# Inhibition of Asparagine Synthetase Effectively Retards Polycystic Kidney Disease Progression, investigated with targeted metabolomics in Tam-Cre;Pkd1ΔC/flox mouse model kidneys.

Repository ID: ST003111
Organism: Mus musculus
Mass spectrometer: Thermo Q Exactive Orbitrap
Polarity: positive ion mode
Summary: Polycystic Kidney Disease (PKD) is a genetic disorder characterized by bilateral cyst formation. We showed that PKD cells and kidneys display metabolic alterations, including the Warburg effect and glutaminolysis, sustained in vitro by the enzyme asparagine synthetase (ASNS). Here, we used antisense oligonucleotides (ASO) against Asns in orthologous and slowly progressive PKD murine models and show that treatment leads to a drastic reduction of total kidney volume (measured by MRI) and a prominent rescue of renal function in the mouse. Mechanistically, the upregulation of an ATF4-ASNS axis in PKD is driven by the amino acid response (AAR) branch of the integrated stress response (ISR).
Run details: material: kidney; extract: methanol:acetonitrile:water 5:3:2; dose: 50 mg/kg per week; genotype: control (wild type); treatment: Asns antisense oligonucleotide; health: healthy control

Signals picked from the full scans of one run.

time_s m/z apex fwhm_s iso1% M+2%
130 778.575 1.3e5 13 - -
130 235.069 1.3e5 1 - -
130 700.427 1.3e5 1 - -
130 718.505 1.3e5 1 - -
130 694.466 1.0e5 4 - -
130 676.455 1.0e5 6 - -
130 637.970 1.0e5 5 - -
130 659.482 9.7e4 5 - -
130 127.112 9.6e4 4 - -
130 740.559 8.7e4 14 - -
130 458.254 9.1e5 1 28 -
130 437.193 7.4e5 1 33 -
130 494.254 6.5e5 1 28 -
130 838.547 4.1e5 1 38 -
130 386.326 4.0e5 2 27 -
130 177.055 2.9e5 1 - -
130 255.582 2.4e5 1 - -
130 87.055 1.9e5 4 - -
130 223.096 1.6e5 1 - -
130 177.127 1.2e5 1 - -
130 453.167 1.2e5 1 - -
130 235.133 1.2e5 1 - -
130 266.284 5.3e5 4 - -
130 474.358 2.4e5 2 29 -
130 149.023 2.0e5 1 - -
130 249.206 1.8e5 2 - -
130 295.190 1.7e5 1 - -
130 656.401 1.1e5 1 - -
130 255.195 1.1e5 1 - -
130 548.371 8.9e4 2 - -
130 288.641 1.8e5 3 - -
130 99.014 1.4e5 1 - -
130 297.242 1.3e5 5 - -
130 271.188 1.1e5 1 - -
131 124.087 1.7e6 2 - -
131 172.170 2.4e5 1 - -
131 227.201 1.0e5 1 - -
131 267.288 1.2e5 3 - -
131 418.244 8.4e4 1 - -
131 254.284 1.9e5 3 - -
131 455.385 9.7e4 1 - -
131 201.185 8.6e4 2 - -
131 115.050 3.5e5 8 - -
131 594.377 1.8e5 5 37 -
132 544.338 1.6e5 5 30 -
132 297.076 1.5e5 2 - -
132 616.463 1.2e5 2 - -
132 498.400 1.1e5 3 - -
132 542.426 1.1e5 4 - -
132 539.366 8.7e4 1 65 -
132 256.300 1.4e5 4 - -
132 272.295 1.1e5 2 - -
132 330.337 1.3e5 3 - -
132 454.374 1.1e5 3 - -
133 87.092 7.7e5 1 - -
133 412.342 1.6e5 2 33 -
133 637.468 1.2e5 5 43 -
133 410.348 9.9e4 3 - -
133 212.201 2.3e5 1 - -
133 256.227 1.2e5 1 - -
133 318.315 1.1e5 2 - -
133 495.340 9.9e4 1 - -
133 615.957 9.4e4 5 - -
133 632.458 8.6e4 1 - -
133 371.327 9.7e5 2 27 -
133 298.347 3.5e5 3 24 -
133 191.143 2.2e5 1 - -
133 99.014 1.3e5 2 - -
133 544.406 9.7e4 2 - -
133 496.384 9.0e4 2 - -
134 450.358 9.2e5 2 32 9
134 615.455 1.7e5 4 - -
134 500.380 1.1e5 1 - -
134 456.353 1.6e5 1 - -
134 90.008 1.1e5 8 - -
134 408.332 8.6e4 3 - -
134 170.096 1.6e6 1 13 -
134 212.616 3.8e5 2 21 -
134 310.235 1.9e5 1 - -
134 110.071 1.1e6 4 - -
134 103.087 1.9e5 8 - -
134 233.130 1.3e5 1 - -
134 412.327 1.1e5 2 - -
134 604.156 1.1e5 2 - -
134 603.904 9.1e4 2 - -
135 219.095 3.9e5 1 - -
135 286.310 3.6e5 3 15 -
135 593.148 1.2e5 2 - -
135 324.274 1.1e5 1 - -
135 431.754 9.7e4 2 - -
135 368.301 9.4e4 2 - -
135 307.248 9.3e4 1 - -
135 583.381 9.1e4 2 59 -
135 581.891 8.7e4 3 - -
135 135.079 8.5e4 7 - -
135 581.406 1.2e5 2 - -
135 755.503 1.0e5 2 - -
135 592.898 1.0e5 2 90 -
135 570.884 1.0e5 2 82 -
135 674.505 9.1e4 2 - -
135 571.135 9.0e4 3 - -
135 526.293 2.0e6 2 29 5
135 768.554 1.8e6 26 - -
135 299.258 2.4e5 1 - -
135 281.247 1.6e5 1 - -
135 559.393 1.6e5 2 56 -
135 111.522 1.1e5 2 - -
135 740.828 1.0e5 2 - -
135 290.610 8.6e4 2 - -
136 193.122 3.7e5 1 - -
136 167.070 1.2e6 1 9 -
136 87.092 6.7e5 4 - -
136 128.118 5.2e5 4 - -
136 123.079 4.3e5 2 - -
136 112.087 3.1e5 4 - -
136 411.740 2.3e5 8 23 -
136 274.184 1.6e5 1 - -
136 281.295 1.4e5 4 - -
136 209.154 1.2e5 3 - -
136 99.055 1.3e6 4 - -
136 182.009 6.5e5 1 - -
136 444.368 3.8e5 3 27 -
136 537.380 3.6e5 2 41 -
136 100.063 2.4e5 1 - -
136 149.060 8.6e4 1 - -
136 244.227 1.7e6 1 14 -
136 140.082 1.3e6 3 - -
136 97.076 5.8e5 2 - -
136 126.103 5.6e5 4 - -
136 515.366 3.9e5 2 69 -
136 136.087 2.1e5 2 - -
136 98.071 2.1e5 2 - -
136 609.380 2.1e5 1 57 -
136 206.096 2.0e5 1 - -
136 517.844 1.3e5 1 - -
136 631.393 1.1e5 1 109 -
136 152.082 9.8e4 12 - -
136 200.093 9.5e4 4 - -
136 72.044 8.7e4 8 - -
136 539.857 8.7e4 2 - -
136 741.162 8.4e4 2 - -
137 713.129 1.2e5 1 - -
137 725.818 1.1e5 3 131 -
137 740.493 1.1e5 3 - -
137 174.090 1.0e5 2 - -
137 111.020 1.6e6 13 - -
137 471.340 9.9e5 2 45 -
137 493.353 7.2e5 2 52 -
137 681.791 3.0e5 2 118 -
137 587.366 2.4e5 1 60 -
137 696.467 2.3e5 2 128 -
137 495.831 2.0e5 1 - -
137 711.142 1.8e5 2 106 -
137 668.768 1.1e5 2 115 -
137 484.840 9.6e4 1 - -
137 565.353 3.2e5 1 60 -
137 473.818 2.9e5 2 47 -
137 338.290 2.4e5 2 - -
137 593.442 1.7e5 4 64 -
137 654.428 1.6e5 2 - -
137 343.245 1.3e5 2 - -
137 683.443 1.3e5 3 90 -
137 462.827 1.3e5 1 - -
137 321.264 1.0e5 1 - -
137 698.453 9.6e4 2 - -
137 449.327 8.2e5 2 56 -
137 451.805 3.2e5 2 44 -
137 543.340 3.0e5 2 69 -
137 667.116 2.4e5 2 124 -
137 524.343 1.2e5 1 - -
137 440.814 1.1e5 2 - -
137 412.242 1.0e5 13 - -
137 545.818 9.5e4 1 - -
137 880.621 9.0e4 2 - -
138 521.327 3.1e5 1 50 -
138 429.792 3.1e5 2 42 -
138 652.441 2.8e5 2 96 -
138 641.918 9.0e4 2 - -
138 315.195 8.8e4 1 - -
138 651.936 8.7e4 2 - -
138 427.314 6.8e5 2 44 -
138 637.765 3.0e5 3 94 -
138 476.373 2.4e5 4 - -
138 571.429 2.3e5 4 61 -
138 499.314 2.2e5 1 45 -
138 836.593 1.9e5 2 - -
138 152.118 1.6e5 14 - -
138 662.441 1.1e5 2 - -
138 651.686 1.1e5 2 - -
138 407.778 1.1e5 3 - -
138 654.093 1.1e5 2 - -
138 255.232 1.1e5 2 - -
138 523.805 1.0e5 1 - -
138 482.794 1.0e5 1 - -
138 662.693 9.4e4 2 - -
138 602.448 9.2e4 2 - -
138 418.800 8.6e4 1 - -
138 194.140 8.5e4 6 - -
138 673.699 8.5e4 3 - -
138 792.569 3.1e5 2 43 -
